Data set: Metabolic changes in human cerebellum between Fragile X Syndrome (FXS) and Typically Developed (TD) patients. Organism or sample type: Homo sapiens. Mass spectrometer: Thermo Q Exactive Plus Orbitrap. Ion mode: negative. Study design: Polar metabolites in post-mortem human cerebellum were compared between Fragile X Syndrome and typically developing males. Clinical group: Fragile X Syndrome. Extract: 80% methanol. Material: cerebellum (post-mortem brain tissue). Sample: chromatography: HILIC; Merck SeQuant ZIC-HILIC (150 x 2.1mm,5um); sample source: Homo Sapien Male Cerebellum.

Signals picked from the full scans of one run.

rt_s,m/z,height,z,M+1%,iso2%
305,243.100,6.5e4,-,-,-
305,164.082,6.3e4,-,-,-
305,237.090,6.0e4,-,-,-
305,230.104,5.9e4,-,-,-
305,136.027,5.8e4,-,-,-
305,152.046,5.7e4,-,-,-
305,229.084,5.7e4,-,-,-
305,255.100,5.7e4,-,-,-
305,239.105,5.6e4,-,-,-
305,134.071,5.5e4,-,-,-
305,119.060,5.4e4,-,-,-
305,108.055,5.0e4,-,-,-
305,257.116,4.9e4,-,-,-
305,242.105,4.9e4,-,-,-
305,166.061,4.8e4,-,-,-
305,252.100,4.8e4,-,-,-
305,123.019,4.8e4,-,-,-
305,208.961,4.7e4,-,-,-
305,199.062,4.4e4,-,-,-
305,251.105,4.2e4,-,-,-
305,143.034,4.0e4,-,-,-
305,226.073,4.0e4,-,-,-
305,264.100,3.9e4,-,-,-
305,139.050,3.8e4,-,-,-
305,241.084,3.8e4,-,-,-
305,224.094,3.5e4,-,-,-
305,324.075,3.4e4,-,-,-
305,223.073,3.3e4,-,-,-
305,240.089,3.2e4,-,-,-
305,269.116,2.7e4,-,-,-
305,240.100,2.7e4,-,-,-
305,366.972,2.6e4,-,-,-
305,253.084,2.5e4,-,-,-
305,331.008,2.4e4,-,-,-
305,126.055,2.3e4,-,-,-
305,266.116,2.3e4,-,-,-
305,226.109,2.2e4,-,-,-
305,196.903,2.2e4,-,-,-
305,222.078,2.2e4,-,-,-
305,348.971,2.0e4,-,-,-
